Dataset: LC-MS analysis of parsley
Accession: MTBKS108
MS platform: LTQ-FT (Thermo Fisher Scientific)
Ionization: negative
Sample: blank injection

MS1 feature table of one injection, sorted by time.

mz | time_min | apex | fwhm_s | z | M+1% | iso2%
613.9282 | 61.61 | 1.0e3 | 41 | - | - | -
1381.3019 | 61.61 | 9.7e2 | 52 | - | - | -
480.4471 | 61.67 | 9.1e2 | 52 | - | - | -
581.6222 | 61.73 | 1.3e3 | 34 | - | - | -
330.9801 | 61.73 | 1.2e3 | 98 | - | - | -
736.7117 | 61.73 | 9.3e2 | 52 | - | - | -
490.1299 | 61.73 | 7.0e2 | 122 | - | - | -
581.6126 | 61.86 | 1.3e3 | 29 | - | - | -
650.0361 | 61.86 | 1.3e3 | 48 | - | - | -
526.2220 | 61.86 | 1.3e3 | 29 | - | - | -
480.4644 | 61.86 | 1.0e3 | 29 | - | - | -
552.5340 | 61.92 | 7.8e2 | 29 | - | - | -
690.6503 | 61.98 | 8.2e2 | 29 | - | - | -
261.1531 | 62.04 | 1.1e3 | 310 | - | - | -
690.6633 | 62.04 | 8.7e2 | 18 | - | - | -
242.1760 | 62.17 | 1.2e3 | 11 | - | - | -
289.1844 | 62.17 | 1.1e3 | 288 | - | - | -
1381.1869 | 62.35 | 7.6e2 | 22 | - | - | -
650.0081 | 62.47 | 1.5e3 | 43 | - | - | -
480.4435 | 62.47 | 1.2e3 | 80 | - | - | -
1381.2290 | 62.47 | 1.1e3 | 87 | - | - | -
442.0055 | 62.47 | 8.2e2 | 18 | - | - | -
850.0113 | 62.47 | 8.2e2 | 39 | - | - | -
690.6363 | 62.52 | 9.3e2 | 72 | - | - | -
1104.9967 | 62.52 | 8.5e2 | 72 | - | - | -
526.1975 | 62.58 | 1.5e3 | 25 | - | - | -
225.1500 | 62.58 | 1.3e3 | 28 | - | - | -
690.6288 | 62.58 | 1.0e3 | 29 | - | - | -
526.1907 | 62.58 | 8.0e2 | 57 | - | - | -
1265.9821 | 62.58 | 7.5e2 | 764 | - | - | -
581.5730 | 62.58 | 7.5e2 | 76 | - | - | -
581.5974 | 62.64 | 1.5e3 | 25 | - | - | -
650.0161 | 62.64 | 1.3e3 | 76 | - | - | -
736.6832 | 62.64 | 1.1e3 | 32 | - | - | -
480.4486 | 62.64 | 9.2e2 | 43 | - | - | -
526.2096 | 62.70 | 1.3e3 | 65 | - | - | -
613.9015 | 62.70 | 1.1e3 | 80 | - | - | -
552.5209 | 62.76 | 7.6e2 | 50 | - | - | -
568.3969 | 62.82 | 1.5e3 | 29 | 1 | 32 | -
280.9833 | 63.00 | 9.5e2 | 518 | - | - | -
736.6725 | 63.06 | 9.0e2 | 70 | - | - | -
526.2019 | 63.12 | 1.2e3 | 80 | - | - | -
552.5099 | 63.12 | 8.2e2 | 58 | - | - | -
526.2189 | 63.25 | 7.8e2 | 22 | - | - | -
581.6128 | 63.31 | 8.1e2 | 19 | - | - | -
649.9934 | 63.43 | 1.5e3 | 26 | - | - | -
736.6612 | 63.43 | 9.9e2 | 15 | - | - | -
271.1190 | 63.43 | 8.0e2 | 37 | - | - | -
442.0019 | 63.43 | 7.4e2 | 59 | - | - | -
526.1753 | 63.49 | 1.1e3 | 18 | - | - | -
581.5840 | 63.61 | 1.3e3 | 26 | - | - | -
613.8936 | 63.61 | 9.4e2 | 26 | - | - | -
690.6241 | 63.67 | 9.8e2 | 59 | - | - | -
325.1846 | 63.73 | 1.5e3 | 99 | - | - | -
650.0290 | 63.73 | 1.0e3 | 19 | - | - | -
581.5946 | 63.99 | 1.5e3 | 22 | - | - | -
526.2069 | 63.99 | 1.4e3 | 19 | - | - | -
650.0165 | 63.99 | 1.4e3 | 22 | - | - | -
480.4492 | 63.99 | 1.1e3 | 15 | - | - | -
613.9053 | 63.99 | 1.0e3 | 22 | - | - | -
552.5162 | 63.99 | 8.9e2 | 19 | - | - | -
850.0136 | 63.99 | 7.1e2 | 15 | - | - | -
736.7012 | 64.29 | 8.5e2 | 52 | - | - | -
650.0355 | 64.36 | 1.4e3 | 15 | - | - | -
581.6124 | 64.36 | 1.4e3 | 40 | - | - | -
526.2214 | 64.36 | 1.2e3 | 22 | - | - | -
613.9236 | 64.36 | 1.0e3 | 22 | - | - | -
480.4629 | 64.36 | 9.8e2 | 40 | - | - | -
552.5324 | 64.36 | 8.4e2 | 37 | - | - | -
690.6627 | 64.36 | 8.1e2 | 41 | - | - | -
850.0401 | 64.36 | 7.0e2 | 44 | - | - | -
650.0099 | 64.48 | 9.7e2 | 11 | - | - | -
581.6221 | 64.54 | 8.5e2 | 33 | - | - | -
526.2296 | 64.54 | 7.1e2 | 29 | - | - | -
650.0252 | 64.60 | 1.1e3 | 22 | - | - | -
526.2146 | 64.60 | 9.3e2 | 18 | - | - | -
581.6046 | 64.66 | 1.1e3 | 22 | - | - | -
613.9132 | 64.66 | 7.1e2 | 33 | - | - | -
613.9050 | 64.78 | 9.6e2 | 22 | - | - | -
649.9980 | 64.91 | 1.2e3 | 22 | - | - | -
526.1946 | 64.91 | 1.2e3 | 29 | - | - | -
480.4391 | 64.91 | 9.7e2 | 18 | - | - | -
690.6226 | 64.91 | 7.4e2 | 22 | - | - | -
275.1688 | 65.03 | 1.3e3 | 403 | - | - | -
581.5668 | 65.09 | 1.1e3 | 18 | - | - | -
318.2652 | 65.09 | 1.1e3 | 22 | - | - | -
582.4128 | 65.09 | 9.4e2 | 44 | 1 | 42 | -
401.2548 | 65.09 | 7.3e2 | 62 | - | - | -
480.4253 | 65.09 | 7.0e2 | 18 | - | - | -
581.5833 | 65.15 | 1.5e3 | 33 | - | - | -
526.2005 | 65.15 | 1.5e3 | 22 | - | - | -
650.0054 | 65.15 | 1.3e3 | 22 | - | - | -
480.4454 | 65.15 | 1.0e3 | 18 | - | - | -
736.6680 | 65.15 | 9.5e2 | 44 | - | - | -
690.6321 | 65.15 | 9.4e2 | 22 | - | - | -
537.2557 | 65.15 | 9.2e2 | 116 | 1 | 27 | -
552.5058 | 65.15 | 7.8e2 | 66 | - | - | -
1104.9942 | 65.15 | 7.5e2 | 18 | - | - | -
463.2189 | 65.21 | 9.0e2 | 94 | - | - | -
526.1867 | 65.27 | 1.1e3 | 36 | - | - | -
387.2868 | 65.33 | 3.3e3 | 22 | 1 | 26 | -
581.6035 | 65.39 | 1.6e3 | 22 | - | - | -
526.2134 | 65.39 | 1.4e3 | 25 | - | - | -
650.0260 | 65.39 | 1.4e3 | 22 | - | - | -
480.4561 | 65.39 | 9.9e2 | 18 | - | - | -
690.6526 | 65.39 | 9.3e2 | 22 | - | - | -
736.6942 | 65.39 | 9.1e2 | 18 | - | - | -
552.5245 | 65.39 | 8.9e2 | 14 | - | - | -
380.9769 | 65.51 | 1.6e3 | 522 | - | - | -
324.2184 | 65.51 | 1.1e3 | 40 | - | - | -
595.2973 | 65.51 | 8.2e2 | 305 | - | - | -
581.6266 | 65.63 | 1.3e3 | 18 | - | - | -
650.0502 | 65.63 | 1.2e3 | 22 | - | - | -
526.2342 | 65.63 | 1.2e3 | 18 | - | - | -
480.4780 | 65.63 | 8.4e2 | 18 | - | - | -
552.5458 | 65.63 | 7.2e2 | 15 | - | - | -
581.6134 | 65.69 | 1.5e3 | 32 | - | - | -
650.0367 | 65.69 | 1.3e3 | 32 | - | - | -
526.2220 | 65.69 | 1.3e3 | 32 | - | - | -
480.4665 | 65.69 | 9.3e2 | 22 | - | - | -
229.1447 | 65.69 | 7.9e2 | 25 | - | - | -
552.5342 | 65.69 | 7.2e2 | 18 | - | - | -
613.9241 | 65.75 | 9.3e2 | 25 | - | - | -
613.9164 | 65.81 | 8.3e2 | 18 | - | - | -
480.4618 | 65.81 | 8.0e2 | 40 | - | - | -
850.0281 | 65.81 | 7.0e2 | 43 | - | - | -
581.5974 | 65.93 | 1.2e3 | 11 | - | - | -
613.9054 | 65.93 | 7.1e2 | 18 | - | - | -
850.0107 | 66.05 | 7.2e2 | 47 | - | - | -
526.1917 | 66.11 | 1.3e3 | 29 | - | - | -
649.9977 | 66.11 | 1.3e3 | 18 | - | - | -
613.8876 | 66.11 | 9.9e2 | 18 | - | - | -
736.6660 | 66.11 | 9.3e2 | 22 | - | - | -
480.4379 | 66.11 | 9.1e2 | 25 | - | - | -
1381.2122 | 66.11 | 8.7e2 | 29 | - | - | -
690.6209 | 66.11 | 8.2e2 | 22 | - | - | -
552.5007 | 66.11 | 8.0e2 | 25 | - | - | -
581.5772 | 66.17 | 1.3e3 | 25 | - | - | -
1104.9827 | 66.17 | 7.9e2 | 25 | - | - | -
650.0137 | 66.23 | 1.4e3 | 32 | - | - | -
690.6389 | 66.23 | 9.0e2 | 47 | - | - | -
552.5113 | 66.23 | 8.0e2 | 65 | - | - | -
442.0111 | 66.23 | 7.0e2 | 51 | - | - | -
480.4465 | 66.29 | 1.1e3 | 65 | - | - | -
581.6154 | 66.35 | 9.8e2 | 18 | - | - | -
650.0352 | 66.35 | 8.6e2 | 25 | - | - | -
505.2660 | 66.41 | 9.4e2 | 280 | - | - | -
311.1689 | 66.41 | 7.6e2 | 144 | - | - | -
581.5907 | 66.47 | 1.5e3 | 40 | - | - | -
613.9024 | 66.47 | 1.1e3 | 33 | - | - | -
581.5729 | 66.65 | 1.2e3 | 43 | - | - | -
509.2608 | 66.65 | 9.2e2 | 254 | - | - | -
581.5806 | 66.71 | 9.5e2 | 22 | - | - | -
736.6697 | 66.78 | 9.1e2 | 15 | - | - | -
690.6304 | 66.78 | 7.7e2 | 15 | - | - | -
275.1689 | 66.90 | 1.2e3 | 18 | - | - | -
649.9939 | 66.90 | 1.0e3 | 25 | - | - | -
480.4280 | 66.96 | 9.3e2 | 25 | - | - | -
441.9937 | 66.96 | 7.6e2 | 25 | - | - | -
1381.1640 | 67.02 | 9.8e2 | 25 | - | - | -
256.1922 | 67.02 | 7.3e2 | 21 | - | - | -
525.2558 | 67.02 | 7.3e2 | 54 | 1 | 40 | 35
521.2608 | 67.08 | 9.8e2 | 339 | - | - | -
480.4313 | 67.08 | 7.9e2 | 44 | - | - | -
526.2010 | 67.14 | 1.6e3 | 21 | - | - | -
613.8969 | 67.14 | 1.2e3 | 36 | - | - | -
480.4450 | 67.14 | 1.1e3 | 18 | - | - | -
599.2923 | 67.19 | 7.5e2 | 50 | - | - | -
526.2118 | 67.25 | 1.3e3 | 25 | - | - | -
650.0231 | 67.25 | 1.3e3 | 35 | - | - | -
736.6882 | 67.25 | 9.7e2 | 28 | - | - | -
649.9834 | 67.37 | 1.5e3 | 21 | - | - | -
581.5624 | 67.37 | 1.5e3 | 18 | - | - | -
516.9769 | 67.43 | 1.0e3 | 3050 | - | - | -
243.1604 | 67.43 | 7.3e2 | 25 | - | - | -
526.1797 | 67.55 | 1.4e3 | 35 | - | - | -
1104.9505 | 67.55 | 8.4e2 | 28 | - | - | -
736.6713 | 67.61 | 1.1e3 | 42 | - | - | -
299.1868 | 67.61 | 1.1e3 | 50 | - | - | -
613.8947 | 67.61 | 1.0e3 | 21 | - | - | -
581.5817 | 67.67 | 1.5e3 | 14 | - | - | -
526.1938 | 67.67 | 1.3e3 | 25 | - | - | -
480.4390 | 67.67 | 1.0e3 | 32 | - | - | -
690.6211 | 67.67 | 8.6e2 | 46 | - | - | -
552.5041 | 67.67 | 8.4e2 | 18 | - | - | -
849.9885 | 67.67 | 7.5e2 | 35 | - | - | -
526.1866 | 67.78 | 1.4e3 | 28 | - | - | -
649.9942 | 67.78 | 1.3e3 | 21 | - | - | -
480.4323 | 67.78 | 9.8e2 | 25 | - | - | -
613.8849 | 67.78 | 9.5e2 | 49 | - | - | -
736.6585 | 67.78 | 9.0e2 | 42 | - | - | -
552.4961 | 67.84 | 7.5e2 | 28 | - | - | -
526.2089 | 68.02 | 1.3e3 | 121 | - | - | -
297.1533 | 68.02 | 1.3e3 | 233 | - | - | -
650.0217 | 68.02 | 1.3e3 | 25 | - | - | -
613.9102 | 68.02 | 1.1e3 | 32 | - | - | -
480.4521 | 68.02 | 1.0e3 | 21 | - | - | -
690.6474 | 68.02 | 9.2e2 | 21 | - | - | -
736.6895 | 68.02 | 9.0e2 | 25 | - | - | -
544.9667 | 68.02 | 8.4e2 | 528 | 3 | 58 | -
